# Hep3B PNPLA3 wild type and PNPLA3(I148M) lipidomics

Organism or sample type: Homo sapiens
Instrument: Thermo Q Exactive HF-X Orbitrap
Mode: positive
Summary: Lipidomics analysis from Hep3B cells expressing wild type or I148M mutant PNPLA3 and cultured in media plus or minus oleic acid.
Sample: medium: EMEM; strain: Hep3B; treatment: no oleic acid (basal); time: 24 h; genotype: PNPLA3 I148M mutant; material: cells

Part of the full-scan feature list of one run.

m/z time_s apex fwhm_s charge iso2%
769.9514 781 9.3e5 5 - -
1917.3913 782 1.8e6 9 - -
768.9331 782 1.7e6 8 - -
1931.8793 782 1.7e6 6 2 -
909.6235 782 1.4e6 10 - -
762.3681 783 5.9e6 9 - -
774.8138 783 5.8e6 8 - -
1920.3726 783 3.9e6 4 1 -
1920.8761 783 3.3e6 5 1 -
763.3575 783 2.8e6 7 - -
775.8305 783 2.7e6 8 - -
579.5344 783 2.2e6 6 - -
1502.1152 783 1.8e6 11 - -
1537.2227 783 1.1e6 3 - -
657.5820 783 1.0e6 6 - -
1558.0943 783 6.2e6 9 1 42
820.5839 783 4.4e6 9 1 -
806.5054 783 1.9e6 10 - -
1931.3757 783 1.5e6 6 1 -
1604.1616 783 1.4e6 16 - -
341.3046 783 1.1e6 8 - -
1581.1659 784 2.8e6 17 - -
908.6211 784 2.8e6 10 - -
888.6468 784 9.5e5 19 - -
1562.1159 785 6.7e6 13 1 57
1516.1245 785 1.8e6 11 1 -
632.5691 785 1.5e6 11 - -
783.6374 785 1.2e6 18 - -
534.5239 785 1.0e6 7 - -
790.6165 785 6.6e5 8 - -
540.5341 786 1.6e6 7 - -
1605.1655 786 1.2e6 12 - -
1584.1097 786 9.0e5 7 - -
767.7705 786 8.9e5 14 - -
1494.1435 786 8.2e5 13 - -
653.5492 787 3.6e6 6 1 -
1551.1251 787 1.4e6 10 - -
735.6302 787 9.1e5 11 - -
658.5402 788 6.1e6 9 1 12
760.6480 788 2.0e6 10 - -
1585.1169 788 1.4e6 4 - -
732.5886 788 1.4e6 20 - -
1582.1665 788 1.4e6 10 - -
777.5666 788 9.2e5 8 - -
889.6517 788 9.0e5 7 - -
1588.1324 788 8.4e5 6 1 -
828.5738 789 1.9e6 9 1 -
680.4798 789 1.2e6 73 - -
641.5137 789 1.1e6 3 - -
749.5477 789 7.1e5 7 - -
684.5555 789 5.7e6 9 1 -
339.2895 789 1.1e6 7 - -
816.6244 789 6.6e5 12 - -
832.5817 790 4.3e6 12 1 -
858.5974 790 1.1e6 6 1 -
754.5310 790 6.8e5 3 - -
1534.1800 790 6.1e5 5 - -
733.6207 791 6.0e6 14 1 -
706.5380 791 3.9e6 47 - -
798.5417 791 2.3e6 23 1 -
1577.1390 791 1.0e6 8 - -
1598.2057 791 1.0e6 18 - -
1543.1456 791 8.7e5 9 1 -
762.5494 791 7.5e5 7 - -
775.5613 791 7.3e5 14 - -
816.5754 792 4.1e6 37 - -
786.5323 792 2.6e6 18 1 -
812.5429 792 1.9e6 5 1 -
804.6212 792 1.0e6 22 - -
630.5539 792 7.8e5 7 - -
826.5595 792 7.5e5 24 - -
1526.1108 793 7.1e5 12 - -
822.5940 793 7.0e5 14 - -
786.6859 794 3.1e6 21 1 -
1599.2120 794 7.2e5 16 - -
836.5444 794 6.6e5 36 - -
787.0037 794 6.5e5 15 - -
550.6283 795 4.2e6 8 1 -
817.5781 795 2.5e6 22 - -
794.6055 795 2.1e6 13 - -
787.5185 795 1.7e6 19 - -
214.3950 795 1.3e6 13 - -
1335.8512 795 1.2e6 4 1 -
1515.1157 795 1.1e6 10 - -
1574.2013 795 9.2e5 16 - -
1558.1730 795 7.7e5 10 - -
1352.8773 795 6.6e5 4 - -
828.5069 795 6.1e5 10 - -
1504.1318 795 3.2e6 8 1 48
786.6669 795 2.1e6 19 1 -
313.2733 795 1.6e6 7 - -
753.5510 795 1.6e6 7 - -
882.6061 795 1.0e6 4 - -
282.2788 795 1.0e6 13 - -
730.5370 795 9.0e5 32 - -
786.7346 795 7.9e5 16 - -
1488.0997 796 4.9e6 5 1 45
1531.1500 796 4.7e6 9 - -
566.5502 796 1.4e6 6 1 -
1492.1279 796 1.0e6 8 - -
1533.1536 796 9.5e5 8 - -
1552.1324 796 9.4e5 11 1 -
1518.1402 796 8.4e5 17 1 -
1478.1130 796 7.3e5 14 - -
766.5354 797 6.4e6 9 1 -
809.6508 797 4.0e6 18 - -
795.6086 797 1.2e6 13 - -
551.5035 797 1.0e6 8 - -
1534.0919 797 6.7e5 6 1 -
1357.8341 797 6.7e5 7 - -
788.5197 798 8.9e5 6 - -
752.5590 798 8.5e5 11 - -
1148.7657 799 1.9e6 6 1 -
760.5032 799 1.7e6 14 - -
781.1804 799 7.3e5 27 - -
809.0837 799 6.7e5 9 - -
713.6554 799 6.7e5 64 - -
750.5272 799 6.4e5 7 - -
1482.9032 800 2.2e6 8 1 42
840.5747 800 1.8e6 13 - -
810.6524 800 1.5e6 14 - -
820.6190 800 1.1e6 25 - -
824.5567 802 2.5e6 21 1 -
842.5883 802 9.2e5 15 1 -
1027.9123 802 9.0e5 21 - -
934.6371 802 8.6e5 4 1 -
802.5754 802 7.5e5 10 - -
944.5574 802 7.5e5 9 - -
891.5954 803 6.6e6 6 1 20
913.5778 803 2.8e6 5 1 -
830.6380 803 2.0e6 19 1 22
799.6023 803 1.9e6 17 - -
760.6478 803 1.5e6 7 - -
1636.1428 803 6.2e5 5 - -
965.9126 803 6.2e5 20 - -
771.6350 803 1.7e6 13 1 -
818.6056 804 5.3e6 15 1 -
1279.8248 804 3.6e6 7 1 41
794.1042 804 7.1e5 13 - -
798.5956 805 3.8e6 33 - -
793.0911 805 1.5e6 16 - -
829.6784 805 8.7e5 15 - -
1349.0588 807 1.5e6 8 1 45
214.3943 807 8.9e5 12 - -
658.5949 807 7.6e5 70 - -
452.3943 807 6.7e5 60 - -
723.5099 807 6.2e5 28 - -
1103.9395 808 5.4e6 5 1 32
579.4381 808 3.4e6 5 1 -
1323.0426 808 1.2e6 9 1 41
1106.7550 808 1.0e6 9 1 -
691.5268 808 1.0e6 6 - -
1119.9133 808 7.5e5 5 - -
1326.8597 808 7.4e5 5 1 -
558.5089 809 4.8e6 6 1 -
285.2422 809 3.8e6 7 1 -
523.4718 809 2.5e6 6 1 -
686.5735 809 1.5e6 7 - -
902.8177 809 7.0e5 22 - -
1129.9548 810 3.8e6 7 1 27
806.5682 810 3.5e6 8 1 -
848.6162 811 1.4e6 14 1 -
1309.8341 811 1.0e6 6 1 -
1337.0585 811 8.1e5 7 1 -
745.6213 812 7.0e6 14 1 11
986.7122 812 1.2e6 6 1 -
419.3153 812 7.3e5 57 - -
688.5504 813 2.1e6 6 1 -
707.5408 813 1.7e6 42 - -
846.5998 813 9.3e5 10 1 -
838.5582 813 7.6e5 39 - -
779.5766 813 7.0e5 5 - -
1155.9707 814 5.3e6 8 1 25
605.4538 814 4.2e6 12 1 15
655.4693 814 3.4e6 7 1 18
1080.7401 814 2.3e6 8 1 24
1205.9871 814 1.6e6 6 1 -
313.2734 815 5.5e6 8 1 -
549.4873 815 4.5e6 8 1 -
662.5343 815 8.8e5 5 - -
1375.0730 815 7.1e5 24 - -
700.6066 815 6.2e5 18 - -
643.5288 816 2.8e6 8 1 -
1232.0017 816 1.9e6 7 1 35
617.5138 816 1.7e6 5 1 -
934.6379 816 1.2e6 6 - -
361.2733 816 1.0e6 7 - -
804.5749 816 6.3e5 6 - -
1151.0159 816 6.1e5 5 - -
311.2577 817 6.9e6 8 1 -
339.2891 817 5.5e6 9 1 -
862.6309 817 5.3e6 18 - -
1181.9860 817 4.8e6 8 1 36
681.4847 817 4.1e6 11 1 -
214.3948 817 1.0e6 7 - -
575.5028 818 3.7e6 6 1 -
798.6552 818 2.2e6 22 1 -
780.5506 818 1.8e6 30 1 -
617.5494 818 1.5e6 8 1 -
796.6190 818 1.3e6 28 - -
812.5453 818 1.3e6 38 - -
1259.0205 818 1.1e6 9 1 -
1389.0885 818 1.1e6 13 - -
1253.8091 818 9.4e5 5 1 -
1376.0763 818 8.6e5 22 - -
593.5131 818 8.2e5 6 - -
1258.0183 818 8.0e5 9 - -
631.4695 819 4.6e6 8 1 18
702.5423 819 4.5e6 11 1 11
1208.0008 819 2.0e6 8 1 43
524.5406 819 1.5e6 5 1 -
653.5492 819 1.4e6 9 1 -
1363.0724 819 1.2e6 11 1 -
1571.1789 819 9.1e5 11 - -
1528.1284 819 8.6e5 9 1 -
1402.0920 819 7.6e5 13 - -
1533.1618 819 6.2e5 10 1 -
1582.1752 820 8.5e5 9 1 59
629.5499 821 6.5e6 7 1 -
797.6534 821 4.1e6 16 - -
1540.1324 821 1.9e6 6 1 46
1544.1619 821 1.5e6 9 1 -
774.6665 821 9.9e5 16 - -
778.6119 821 9.4e5 20 - -
740.5558 821 8.3e5 16 - -
1564.1296 821 7.7e5 6 1 96
1483.9325 821 6.1e5 8 - -
834.5977 822 7.5e6 20 1 -
792.5506 822 5.6e6 7 1 -
728.5586 822 3.2e6 11 1 -
860.6136 822 2.9e6 17 1 -
1132.7713 822 2.6e6 7 1 26
591.5341 822 2.5e6 11 1 -
754.5347 822 1.8e6 14 1 -
1502.1158 822 1.3e6 6 1 57
1570.1759 822 1.0e6 12 - -
768.3355 822 9.0e5 23 - -
780.9420 822 8.9e5 11 - -
1390.0923 822 8.6e5 13 - -
1558.1708 822 7.7e5 12 - -
859.6017 822 6.6e5 13 - -
812.5630 822 6.3e5 14 - -
686.5729 822 2.7e6 7 1 -
696.6492 822 9.5e5 7 1 -
1401.0873 822 7.1e5 19 - -
1519.1512 822 7.0e5 20 - -
691.5267 823 1.8e6 7 1 -
850.5719 823 9.7e5 13 - -
858.5977 824 7.8e5 16 - -
841.6405 826 1.3e6 22 1 -
766.5712 827 1.0e6 18 - -
772.6406 827 6.2e5 9 - -
850.6311 828 1.8e6 23 1 -
1323.8503 828 8.0e5 4 1 -
1263.8296 829 1.9e6 7 1 42
774.5342 829 1.0e6 17 - -
804.5750 830 6.4e5 24 - -
771.6371 831 1.3e6 21 - -
794.6053 832 5.1e6 19 1 -
970.7188 832 8.6e5 7 1 -
804.5485 832 7.7e5 6 - -
890.6366 832 7.1e5 6 1 -
820.6212 833 4.6e6 29 1 -
1106.7554 833 2.2e6 7 1 32
657.5919 833 1.4e6 68 - -
688.5203 833 9.1e5 41 - -
842.5911 834 2.0e6 12 1 -
824.6142 835 3.6e6 22 - -
778.5745 835 2.4e6 8 1 -
610.5865 835 2.3e6 7 1 -
1181.0386 835 2.1e6 5 1 35
313.2734 835 1.5e6 7 1 -
1207.9946 835 1.2e6 7 1 43
604.5061 835 1.2e6 7 1 -
530.5294 835 7.2e5 6 - -
264.2684 835 6.1e5 5 - -
610.5405 836 6.5e6 6 1 10
631.4695 836 3.2e6 8 1 15
337.2734 836 2.4e6 6 1 -
1234.0171 836 1.6e6 6 1 35
575.5029 836 1.3e6 6 - -
1207.0556 836 1.2e6 7 1 27
868.6066 836 1.2e6 18 1 -
601.5190 836 9.0e5 8 1 -
636.5559 837 6.4e6 8 1 12
657.4854 837 2.8e6 8 1 13
825.6188 838 1.9e6 18 - -
339.2892 838 1.2e6 9 1 -
1279.8246 839 6.3e5 7 1 50
600.4674 840 1.2e6 74 - -
826.6311 840 4.8e6 28 - -
745.6551 840 3.6e6 26 1 13
707.6051 840 1.6e6 36 - -
438.3786 840 7.6e5 65 - -
271.1514 840 6.9e5 30 - -
729.6609 841 2.0e6 24 1 -
667.6132 841 1.8e6 61 - -
1027.9122 841 1.2e6 30 1 -
683.6567 841 8.4e5 46 - -
704.6307 841 6.9e5 50 - -
723.6015 842 3.7e6 31 1 14
1237.8138 842 2.1e6 6 1 25
1005.8557 842 1.3e6 35 - -
1011.9058 842 1.1e6 16 1 32
313.3210 842 9.2e5 57 - -
708.6086 843 7.8e5 39 - -
274.2738 844 2.1e6 38 1 -
824.6613 844 7.0e5 6 1 -
717.6129 844 6.4e5 61 - -
691.5268 845 1.8e6 9 1 18
830.5922 845 6.2e5 20 1 -
944.7026 845 6.0e5 6 1 -
748.6133 846 3.2e6 24 - -
686.5737 846 1.8e6 10 1 13
707.4970 846 1.1e6 15 1 23
719.6495 846 7.3e5 36 - -
700.6062 846 7.1e5 37 - -
468.3891 846 6.2e5 64 - -
818.5662 847 3.0e6 6 1 -
641.5976 847 1.2e6 14 1 -
658.6244 847 8.2e5 14 1 -
655.5655 848 2.0e6 7 1 -
640.5625 848 7.7e5 7 1 -
618.5816 849 8.0e5 7 1 -
600.5715 849 6.0e5 7 1 -
846.5999 850 8.1e6 7 1 -
768.5879 850 2.1e6 26 1 -
910.6353 850 1.1e6 9 1 -
369.3513 850 1.0e6 9 1 -
712.5871 850 9.4e5 7 1 -
717.5430 850 8.8e5 5 - -
1566.1465 850 8.0e5 5 1 63
633.5808 850 8.0e5 7 1 -
629.5500 851 4.8e6 7 1 -
772.6206 851 3.3e6 26 1 -
1540.1286 851 1.3e6 5 1 42
540.4469 851 1.2e6 81 - -
742.5720 851 7.7e5 23 - -
1375.8443 851 6.4e5 6 1 -
792.5506 852 4.4e6 8 1 -
827.6338 852 2.6e6 27 1 11
1353.8617 852 1.8e6 6 1 35
888.6469 852 2.8e6 12 1 -
1370.8875 852 8.0e5 6 1 -
1120.7699 853 1.3e6 7 1 27
732.5895 853 1.0e6 14 1 -
758.6050 853 9.0e5 29 - -
571.4607 853 7.2e5 71 - -
797.6241 854 3.2e6 15 1 -
574.5553 855 3.5e6 7 1 -
807.6345 855 3.3e6 12 1 -
614.5478 855 3.0e6 6 1 -
848.6116 855 2.0e6 14 1 -
1558.1769 855 7.2e5 7 1 -
592.5658 856 3.6e6 7 1 -
641.5118 856 2.7e6 6 1 -
822.6367 856 2.6e6 15 1 -
660.5558 856 1.8e6 6 1 -
665.5114 856 1.7e6 7 1 -
946.5708 856 9.1e5 8 - -
852.6462 856 9.0e5 24 - -
782.6521 856 8.6e5 8 - -
796.6206 857 6.8e6 13 - -
610.5396 858 5.8e6 6 1 11
1198.0890 858 1.8e6 5 1 -
605.5836 859 4.5e6 5 1 11
890.6623 859 3.4e6 15 1 24
636.5556 859 3.0e6 7 1 -
1398.1492 859 3.0e6 5 1 50
662.5713 859 2.8e6 7 1 -
626.5137 859 1.7e6 5 1 -
346.3328 859 1.6e6 7 - -
570.5470 859 1.6e6 6 1 -
667.5265 859 1.2e6 7 - -
1372.1313 859 8.3e5 4 1 -
363.2889 859 6.6e5 6 - -
683.4989 859 6.0e5 4 - -
820.5837 859 6.6e6 7 1 -
826.5724 859 4.5e6 14 1 20
781.6199 859 3.1e6 10 1 -
862.6306 859 2.9e6 12 1 -
299.2577 859 1.5e6 7 1 -
938.6760 859 1.3e6 6 1 -
681.5804 859 1.1e6 6 - -
800.1076 859 1.0e6 4 - -
844.5800 859 9.9e5 7 1 -
1424.1613 859 9.2e5 5 - -
757.6377 860 1.5e6 8 - -
788.4566 860 8.3e5 7 - -
852.5863 861 2.1e6 10 1 -
1610.2061 861 1.3e6 10 1 55
918.6196 861 9.5e5 6 - -
603.4950 861 7.9e5 9 - -
1584.1885 861 6.5e5 11 1 -
788.6517 862 8.2e6 16 - -
765.6098 862 6.2e6 17 - -
579.5336 862 2.2e6 7 1 -
763.6380 862 1.8e6 7 1 -
738.6227 862 1.2e6 8 - -
742.5348 862 8.9e5 6 - -
